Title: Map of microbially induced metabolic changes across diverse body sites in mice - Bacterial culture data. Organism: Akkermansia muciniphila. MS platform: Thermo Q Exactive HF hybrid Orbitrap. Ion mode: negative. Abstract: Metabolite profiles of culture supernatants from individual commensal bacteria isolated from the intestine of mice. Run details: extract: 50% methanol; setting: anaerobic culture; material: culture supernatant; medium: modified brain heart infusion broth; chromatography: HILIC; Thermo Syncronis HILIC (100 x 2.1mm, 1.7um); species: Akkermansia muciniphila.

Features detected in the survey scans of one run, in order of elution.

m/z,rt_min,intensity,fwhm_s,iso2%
192.928,6.99,3.8e4,5,-
488.059,6.99,3.1e4,22,-
299.918,6.99,2.5e4,31,-
259.981,6.99,1.6e4,4,-
556.046,6.99,1.5e4,20,-
342.876,6.99,1.4e4,28,-
287.970,6.99,1.3e4,12,-
256.919,6.99,1.2e4,31,-
292.985,6.99,1.2e4,19,-
367.905,6.99,1.2e4,22,-
598.850,6.99,1.1e4,14,-
224.998,6.99,1.1e4,23,-
484.868,6.99,1.1e4,12,-
724.870,6.99,9.8e3,7,-
360.972,6.99,9.0e3,12,-
280.907,6.99,8.2e3,9,-
624.034,6.99,7.6e3,11,-
330.898,6.99,7.4e3,25,-
196.022,6.99,7.2e3,42,-
222.983,6.99,6.7e3,16,-
550.039,6.99,6.5e3,24,-
666.838,6.99,6.3e3,15,-
191.994,7.00,5.6e4,5,-
420.072,7.00,4.2e4,31,-
327.968,7.00,1.6e4,5,-
194.891,7.00,1.4e4,38,-
324.906,7.00,1.2e4,23,-
334.176,7.00,1.1e4,7,-
355.957,7.00,9.6e3,13,-
129.962,7.00,9.1e3,28,-
126.003,7.00,8.5e3,5,-
395.955,7.00,8.4e3,5,-
219.983,7.00,6.9e3,20,-
462.876,7.01,4.2e4,21,-
95.976,7.01,9.4e3,4,-
112.977,7.02,1.7e4,10,-
152.977,7.02,9.3e3,24,-
210.087,7.03,4.4e4,7,-
329.027,7.03,2.6e4,5,-
543.017,7.03,2.5e4,5,-
261.040,7.03,2.3e4,4,-
349.011,7.03,2.3e4,5,-
328.902,7.03,1.9e4,27,-
423.017,7.03,1.8e4,5,-
112.995,7.03,1.5e4,5,-
344.217,7.03,1.3e4,17,-
397.014,7.03,1.1e4,4,-
484.985,7.03,9.9e3,5,-
429.152,7.03,9.7e3,3,-
465.001,7.03,9.1e3,4,-
331.024,7.03,8.8e3,4,-
558.991,7.03,8.0e3,4,-
678.992,7.03,7.2e3,3,-
497.140,7.03,6.8e3,3,-
272.066,7.03,6.3e3,3,-
475.030,7.04,6.1e4,5,-
287.043,7.04,3.8e4,4,-
355.030,7.04,3.1e4,5,-
293.051,7.04,1.6e4,5,-
278.074,7.04,1.5e4,7,-
416.998,7.04,1.4e4,4,-
491.004,7.04,1.4e4,5,-
488.187,7.04,1.4e4,4,-
611.005,7.04,1.3e4,5,-
225.063,7.04,1.2e4,4,-
556.174,7.04,1.1e4,4,-
180.927,7.04,6.9e3,12,-
112.993,7.05,1.8e4,14,-
112.976,7.05,1.6e4,11,-
396.889,7.05,1.3e4,20,-
192.932,7.05,1.0e4,42,-
311.106,7.05,6.7e3,4,-
468.074,7.05,6.6e3,21,-
376.186,7.07,1.3e4,6,-
259.918,7.07,1.1e4,25,-
392.894,7.07,8.5e3,21,-
191.931,7.08,3.3e4,40,-
482.051,7.08,1.6e4,31,-
85.999,7.08,1.5e4,62,-
471.280,7.08,1.0e4,4,-
569.255,7.08,9.5e3,8,-
147.938,7.09,1.3e4,43,-
419.992,7.11,3.4e4,6,-
361.960,7.11,1.7e4,6,-
555.966,7.11,1.0e4,6,-
372.212,7.11,8.0e3,6,-
551.317,7.11,8.0e3,21,-
623.953,7.11,6.5e3,4,-
298.151,7.12,6.6e4,5,-
401.196,7.12,1.1e4,4,-
188.035,7.12,9.1e3,7,-
299.113,7.14,2.4e4,4,-
232.004,7.14,1.9e4,6,-
487.979,7.14,1.6e4,6,-
112.978,7.14,1.3e4,6,-
319.075,7.14,1.2e4,5,-
206.001,7.14,1.2e4,6,-
429.947,7.14,1.2e4,6,-
409.309,7.14,1.0e4,21,-
367.978,7.14,8.5e3,5,-
